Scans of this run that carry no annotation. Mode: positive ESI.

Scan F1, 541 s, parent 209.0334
s (over 50%): 84.9597
m (10 to 50%): 102.9702,144.9904,162.9986
w (up to 10%): 98.9866,100.9585,116.9972,120.9810,149.0124,177.0080,181.0069

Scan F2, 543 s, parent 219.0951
s (over 50%): 165.0479,205.0114,219.0954
m (10 to 50%): 175.0013,190.9951
w (up to 10%): 55.0546,84.9597,156.9914,164.0390,165.0153,166.0512,172.9861,177.0485,186.9997,189.0166,203.1425,205.0566,205.1339

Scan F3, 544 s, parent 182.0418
s (over 50%): 84.9596
m (10 to 50%): 55.9347,71.9293,72.9371,85.9631,89.9399,90.9476,102.9478,102.9704,104.9633,105.9348,107.9503,108.9585,122.9738,125.9610,149.9602
w (up to 10%): 86.9541,120.9587

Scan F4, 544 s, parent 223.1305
s (over 50%): 191.1039,223.1321
m (10 to 50%): 84.9597,145.9664,163.9761,177.9644
w (up to 10%): 90.9475,105.9356,127.9566,149.0224,149.9628,162.9959,163.0289,167.9728,177.9954,191.0246,191.9818,195.9760

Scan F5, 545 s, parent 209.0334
s (over 50%): 84.9596
m (10 to 50%): 102.9701,144.9904,162.9988
w (up to 10%): 98.9867,100.9585,117.0004,120.9805,149.0117,177.0094,181.0082

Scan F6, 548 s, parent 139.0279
s (over 50%): 74.0965
m (10 to 50%): 84.9600,88.9525,111.0234,114.0891,125.0389
w (up to 10%): 56.9649,74.9309,84.9701,90.9521,93.0699,96.0793,97.0636,102.9696,106.9633,112.9650,121.0393,127.1124

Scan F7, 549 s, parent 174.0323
s (over 50%): 160.0141
m (10 to 50%): 98.9594,131.9816,159.0151,161.0103
w (up to 10%): 81.9450,114.9641,116.9662,117.9661,118.9631,130.9824,132.0809,132.9782,142.9491,145.9985,157.9985,160.9649,174.0323

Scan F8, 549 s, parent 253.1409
s (over 50%): 84.9595,98.9842,165.0883,208.9768,221.1147,224.9380,225.0808,238.9395,238.9885
m (10 to 50%): 90.9762,123.0414,160.9235,188.9179,190.9664,206.9271,219.2286,220.9793,235.1326

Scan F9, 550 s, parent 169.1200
s (over 50%): 106.9435,108.9591
m (10 to 50%): 84.9598,86.9542,86.9647,90.9487,93.0700,93.9357,94.9439,104.9633,118.9784,122.9388,122.9745,124.9538,136.9896,140.9498,154.9653,169.1200

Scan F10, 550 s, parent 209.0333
s (over 50%): 84.9597
m (10 to 50%): 102.9703,144.9902,162.9972
w (up to 10%): 98.9866,100.9581,116.9969,120.9807,149.0116,177.0093,181.0070

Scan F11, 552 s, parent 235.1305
s (over 50%): 235.1323
m (10 to 50%): 189.0437,207.0540
w (up to 10%): 56.9651,84.9596,100.9910,119.0017,145.0182,163.0280,179.1084,181.0401,191.9703,203.0229,207.0959,220.9837,221.0318,221.9812,225.0672

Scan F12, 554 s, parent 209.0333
s (over 50%): 84.9597
m (10 to 50%): 102.9702,144.9905,162.9987
w (up to 10%): 98.9865,100.9587,117.0002,120.9809,149.0108,177.0084,181.0085

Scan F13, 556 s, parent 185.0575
s (over 50%): 88.9525
m (10 to 50%): 106.9633,138.9894
w (up to 10%): 84.9596,104.9480,120.9787,124.9740,152.9691

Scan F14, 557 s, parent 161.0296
s (over 50%): 115.0146,129.0304
m (10 to 50%): 96.9377,113.0186,114.9484,127.0347,132.9585,133.0249,146.9734,146.9933,147.0178,159.0132
w (up to 10%): 88.0215,116.9661,119.0159,130.9820,133.0624,147.0410

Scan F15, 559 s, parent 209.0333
s (over 50%): 84.9596
m (10 to 50%): 102.9702,144.9904,162.9987
w (up to 10%): 98.9864,117.0005,120.9806,149.0114,177.0080,181.0070

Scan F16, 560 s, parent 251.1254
s (over 50%): 206.9795,236.9908,251.1242
m (10 to 50%): 98.9843,123.0411,153.0524,188.9689,192.9653,205.0105,218.9808,220.9948
w (up to 10%): 174.9522,204.9643,207.9788,222.9734,223.0173,237.9907,241.0207

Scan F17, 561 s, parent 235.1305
s (over 50%): 207.0541,235.1306
m (10 to 50%): 163.0279,189.0437
w (up to 10%): 56.9651,84.9597,100.9905,119.0016,145.0174,179.1071,181.0393,189.0093,190.9708,193.0015,203.0603,220.9852,221.0324,221.9797

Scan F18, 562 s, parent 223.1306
s (over 50%): 223.1322
m (10 to 50%): 84.9598,145.9667,163.9775,177.9642,191.1041
w (up to 10%): 90.9479,105.9355,127.9564,149.0234,149.9623,159.9826,162.9955,163.0293,165.0903,177.9951,191.0240,195.9760

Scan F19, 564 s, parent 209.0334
s (over 50%): 84.9597
m (10 to 50%): 102.9703,144.9906,162.9991
w (up to 10%): 98.9868,100.9585,117.0005,120.9810,149.0119,177.0094,181.0085

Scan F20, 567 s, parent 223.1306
s (over 50%): 223.1327
m (10 to 50%): 84.9596,145.9661,162.9954,163.9777,177.9639,191.1044
w (up to 10%): 105.9355,123.9457,127.9556,149.0245,149.9619,163.0308,165.0905,177.9996,191.0242,191.9807,195.9766

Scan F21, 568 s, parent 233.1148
s (over 50%): 219.0280,233.1158
m (10 to 50%): 189.0168,201.0165,205.0085
w (up to 10%): 84.9600,154.9418,156.9927,171.0075,172.9512,173.0129,175.0011,186.9634,186.9992,187.0325,190.9943,220.0323,220.0791

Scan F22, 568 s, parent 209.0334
s (over 50%): 84.9597
m (10 to 50%): 102.9702,162.9984
w (up to 10%): 98.9867,116.9973,120.9809,144.9901,149.0122,177.0101,181.0058

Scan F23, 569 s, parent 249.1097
s (over 50%): 84.9597,165.0483,203.0227,204.9854,205.9828,220.9052,234.9988
m (10 to 50%): 185.0129,186.9735,189.0889,192.9109,202.8955,217.0767,217.9828,220.9868,221.0318,234.9540,235.9945

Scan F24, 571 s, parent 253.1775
s (over 50%): 84.9597,98.9845,206.9280,208.9770,224.9352,238.9429,238.9900
m (10 to 50%): 90.9759,123.0422,123.0793,160.9229,165.0880,190.9660,195.1010,220.9797,221.1152,225.0799,235.1329

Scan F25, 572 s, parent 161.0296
s (over 50%): 115.0146,129.0303
m (10 to 50%): 96.9376,113.0188,114.9483,127.0346,132.9581,133.0250,146.9747,146.9940,147.0182,147.0422,159.0134
w (up to 10%): 88.0221,97.0054,116.9658,119.0195,133.0658

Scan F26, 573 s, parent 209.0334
s (over 50%): 84.9597
m (10 to 50%): 102.9702,144.9906,162.9991
w (up to 10%): 98.9864,100.9581,117.0006,120.9813,135.0111,149.0123,177.0111,181.0076

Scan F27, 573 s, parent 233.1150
s (over 50%): 219.0276,233.1147
m (10 to 50%): 175.0021,189.0163,205.0106
w (up to 10%): 60.0812,84.9601,154.9402,171.0074,172.9521,173.0150,175.1329,182.9032,187.0005,187.0326,190.9584,201.0181,220.0319

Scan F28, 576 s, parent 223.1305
s (over 50%): 223.1328
m (10 to 50%): 84.9597,145.9667,149.9617,163.0290,163.9767,177.9641,177.9955,182.0307,191.0238,191.1039
w (up to 10%): 90.9481,127.9568,162.9958,165.0892,167.9724,191.0620,195.9761

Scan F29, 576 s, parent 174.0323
s (over 50%): 160.0141
m (10 to 50%): 98.9594,131.9818,159.0149,161.0102
w (up to 10%): 81.9449,114.9643,116.9664,117.9664,118.9632,130.9821,132.0810,132.9791,142.9495,145.9978,157.9983,160.9641,174.0314

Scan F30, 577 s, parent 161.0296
s (over 50%): 115.0146,129.0303
m (10 to 50%): 96.9375,113.0190,114.9483,127.0346,132.9583,133.0251,146.9732,146.9931,147.0168,147.0407,159.0134
w (up to 10%): 116.9651,119.0156,119.9506,130.9815,133.0626

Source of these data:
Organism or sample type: Mus musculus
Mass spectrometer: Q Exactive HF
Run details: material: pancreatic islets
Dataset: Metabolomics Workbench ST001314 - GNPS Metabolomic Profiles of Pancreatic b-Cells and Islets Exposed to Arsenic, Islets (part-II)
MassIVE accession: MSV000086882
